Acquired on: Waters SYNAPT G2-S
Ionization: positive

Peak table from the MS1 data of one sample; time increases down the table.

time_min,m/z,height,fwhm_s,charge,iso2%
4.82,307.114,9.6e2,23,-,-
4.82,309.083,9.2e2,25,-,-
4.82,217.033,7.2e2,40,-,-
4.82,209.928,6.8e2,76,-,-
4.82,193.131,5.1e2,53,-,-
4.82,323.181,4.0e2,53,-,-
4.82,367.135,4.0e2,36,-,-
4.82,187.148,3.5e2,45,-,-
4.88,501.100,2.4e3,28,-,-
4.88,245.894,1.9e3,77,-,-
4.88,465.170,1.2e3,32,-,-
4.88,171.150,7.3e2,143,-,-
4.88,205.158,5.6e2,33,-,-
4.88,217.105,4.6e2,73,-,-
4.88,184.886,3.9e2,76,-,-
4.88,116.951,3.5e2,45,-,-
4.94,203.106,2.2e3,20,-,-
4.94,427.156,1.9e3,28,-,-
4.94,209.939,1.3e3,68,-,-
4.94,114.971,7.6e2,125,-,-
4.94,137.060,6.4e2,40,-,-
4.94,245.119,6.0e2,20,-,-
4.94,201.165,5.9e2,45,-,-
4.94,227.883,5.7e2,73,-,-
4.94,161.060,3.9e2,35,-,-
4.94,110.009,2.6e2,23,-,-
5.02,289.102,3.2e3,20,-,-
5.02,471.219,2.5e3,28,-,-
5.02,383.131,1.9e3,20,-,-
5.02,305.100,1.7e3,36,-,-
5.02,431.187,1.5e3,25,-,-
5.02,149.096,1.3e3,16,-,-
5.02,370.222,8.8e2,25,-,-
5.02,177.055,7.0e2,20,-,-
5.02,469.169,6.2e2,37,-,-
5.02,411.234,5.3e2,43,-,-
5.02,129.070,3.9e2,36,-,-
5.02,311.087,3.1e2,28,-,-
5.07,191.940,1.6e3,88,-,-
5.07,181.086,1.4e3,45,-,-
5.07,159.957,1.3e3,93,-,-
5.07,316.211,3.5e2,36,-,-
5.07,201.887,3.2e2,48,-,-
5.07,421.149,3.1e2,33,-,-
5.15,112.956,1.5e3,97,-,-
5.15,283.166,1.1e3,41,-,-
5.15,250.900,1.0e3,122,-,-
5.15,141.959,8.7e2,176,-,-
5.15,131.951,6.0e2,117,-,-
5.15,179.917,4.2e2,60,-,-
5.21,268.910,3.2e3,73,-,-
5.21,407.129,3.2e3,16,-,-
5.21,455.187,2.6e3,28,-,-
5.21,167.917,1.3e3,88,-,-
5.21,151.922,1.2e3,105,-,-
5.21,192.949,1.2e3,93,-,-
5.21,347.126,9.7e2,23,-,-
5.21,142.967,9.3e2,110,-,-
5.21,223.906,4.9e2,60,-,-
5.21,214.918,4.4e2,60,-,-
5.21,156.890,3.8e2,40,-,-
5.29,233.078,8.7e2,16,-,-
5.29,287.914,3.9e2,33,-,-
5.29,150.915,3.6e2,53,-,-
5.35,203.106,1.9e3,20,-,-
5.35,239.059,1.5e3,33,-,-
5.35,158.961,9.9e2,171,-,-
5.35,461.142,9.4e2,33,-,-
5.35,305.144,6.9e2,20,-,-
5.35,135.993,4.0e2,61,-,-
5.35,279.864,3.4e2,20,-,-
5.41,425.141,3.3e3,33,-,-
5.41,288.217,2.2e3,16,-,-
5.41,218.928,1.5e3,92,-,-
5.41,245.077,1.3e3,40,-,-
5.41,181.933,1.0e3,85,-,-
5.41,210.034,6.7e2,28,-,-
5.41,295.167,4.6e2,23,-,-
5.41,149.060,3.2e2,25,-,-
5.49,495.179,2.6e3,16,-,-
5.49,457.203,2.1e3,16,-,-
5.49,175.148,1.9e3,20,-,-
5.49,163.076,1.8e3,16,-,-
5.49,126.972,1.6e3,90,-,-
5.49,185.133,1.4e3,41,-,-
5.49,130.967,1.4e3,88,-,-
5.49,225.146,1.0e3,45,-,-
5.49,117.935,8.9e2,174,-,-
5.49,325.057,3.8e2,53,-,-
5.49,486.116,2.5e2,23,-,-
5.54,236.938,1.3e3,122,-,-
5.54,149.907,4.1e2,65,-,-
5.54,222.960,3.8e2,76,-,-
5.62,373.145,2.0e3,25,-,-
5.62,488.148,1.1e3,20,-,-
5.62,426.145,7.7e2,32,-,-
5.76,425.176,3.2e3,37,-,-
5.76,486.231,3.2e3,20,-,-
5.76,140.068,2.1e3,155,-,-
5.76,207.110,6.4e2,45,-,-
